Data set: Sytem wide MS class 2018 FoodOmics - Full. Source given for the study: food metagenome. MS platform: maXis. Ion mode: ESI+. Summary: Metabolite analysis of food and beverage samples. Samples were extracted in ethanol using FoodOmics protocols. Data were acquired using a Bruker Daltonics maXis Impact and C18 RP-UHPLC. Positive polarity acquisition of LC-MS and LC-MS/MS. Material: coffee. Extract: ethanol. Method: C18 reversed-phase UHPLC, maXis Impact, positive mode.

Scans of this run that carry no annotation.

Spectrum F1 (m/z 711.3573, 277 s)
709.3243, 6
285.1833, 16
248.1171, 10
247.1175, 100
229.1052, 22
211.0976, 14
163.0391, 11
145.0506, 12
127.0385, 19
85.0657, 21

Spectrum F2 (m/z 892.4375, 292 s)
485.2848, 7
409.1797, 21
408.1770, 100
372.1894, 7
311.1245, 7
293.1150, 11
227.1029, 24
199.1065, 13
159.0889, 6
120.0793, 11

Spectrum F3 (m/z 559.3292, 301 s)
557.2589, 3
449.2373, 3
192.0729, 16
191.0693, 100
177.0561, 16
164.0800, 3
163.0773, 10
145.0275, 9
86.0975, 7
72.0824, 3

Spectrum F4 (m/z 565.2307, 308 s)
449.2798, 9
206.1013, 7
205.0952, 13
189.0742, 8
188.0703, 89
186.0778, 9
159.0928, 29
146.0602, 14
121.0841, 9
120.0805, 100

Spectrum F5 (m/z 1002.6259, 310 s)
1002.6291, 100
874.5428, 4
873.5505, 4
761.4532, 4
760.4743, 5
758.4384, 3
671.4128, 7
574.3683, 3
393.2520, 4
163.0375, 3

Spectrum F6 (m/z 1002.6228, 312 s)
1002.6234, 100
873.5326, 2
760.4662, 7
689.4306, 3
671.4146, 4
590.3521, 2
572.3434, 3
489.3058, 4
390.2345, 2
152.1071, 2

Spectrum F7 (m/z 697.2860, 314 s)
369.1209, 9
352.1063, 5
351.1142, 6
329.1754, 7
208.0678, 22
207.0651, 100
175.0396, 16
119.0517, 5

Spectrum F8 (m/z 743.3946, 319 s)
525.2667, 11
429.2196, 9
428.2159, 26
317.1885, 17
316.1862, 96
282.1491, 15
281.1485, 100
212.1461, 10
211.1431, 44
183.1501, 70

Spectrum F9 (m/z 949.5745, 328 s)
949.5750, 100
947.4768, 4
946.3789, 4
630.4167, 4
519.3543, 5
309.2175, 4
263.1753, 4

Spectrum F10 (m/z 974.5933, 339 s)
974.5889, 100
861.5106, 4

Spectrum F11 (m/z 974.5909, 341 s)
974.5915, 100

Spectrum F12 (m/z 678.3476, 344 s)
678.3468, 100
566.2739, 14
565.2598, 25
495.2525, 8
382.1812, 6

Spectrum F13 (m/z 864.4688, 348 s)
864.4671, 100
731.4314, 3
703.4323, 5

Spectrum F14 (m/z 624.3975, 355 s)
622.0291, 100
558.0161, 4
540.0058, 11
477.9890, 4

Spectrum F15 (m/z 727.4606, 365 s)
484.2867, 23
483.2832, 83
413.2448, 22
412.2442, 100
395.2383, 19
394.2328, 80
313.1759, 60
295.1657, 36
185.1295, 16
157.1348, 15

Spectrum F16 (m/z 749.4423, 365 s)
749.4425, 100
637.3632, 6
636.3536, 18
523.2752, 3

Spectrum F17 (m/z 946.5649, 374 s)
946.5648, 100
833.4797, 6
832.4792, 13

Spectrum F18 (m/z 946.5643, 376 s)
946.5645, 100
832.4813, 8
438.2019, 6
437.1956, 11

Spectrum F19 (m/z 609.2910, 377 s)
437.1990, 6
415.2101, 3
281.1347, 3
196.0893, 10
195.0871, 100
138.0658, 5
136.0850, 5
135.0813, 17
120.0889, 5
119.0856, 43

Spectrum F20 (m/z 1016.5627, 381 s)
1016.5654, 100
606.3499, 5

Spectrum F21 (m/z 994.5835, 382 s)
709.4495, 16
597.3696, 19
596.3636, 39
583.3508, 18
512.3095, 26
484.2824, 26
483.2815, 100
413.2495, 11
412.2450, 33
394.2346, 17

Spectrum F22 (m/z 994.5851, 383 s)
597.3702, 14
596.3691, 51
513.3074, 12
512.3061, 34
484.2839, 25
483.2828, 100
413.2474, 13
412.2464, 87
394.2342, 25
313.1767, 19

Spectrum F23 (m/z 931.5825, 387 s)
931.5815, 100
818.5065, 5

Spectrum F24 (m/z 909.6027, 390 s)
666.4263, 37
665.4245, 62
594.3902, 34
577.3769, 35
576.3748, 100
495.3168, 56
477.3073, 62
394.2706, 49
295.2022, 65
182.1166, 39

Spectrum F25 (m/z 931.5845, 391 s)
931.5855, 100
438.2954, 7
378.1860, 4
377.1810, 18
337.2723, 3
325.2132, 4

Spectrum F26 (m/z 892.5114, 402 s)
892.5181, 100
746.4473, 7
746.3892, 4
745.4467, 15

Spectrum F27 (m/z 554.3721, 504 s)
554.3726, 100

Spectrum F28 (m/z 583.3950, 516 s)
583.3923, 100

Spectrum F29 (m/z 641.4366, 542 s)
641.4347, 100
195.9681, 4

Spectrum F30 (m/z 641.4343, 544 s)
641.4355, 100
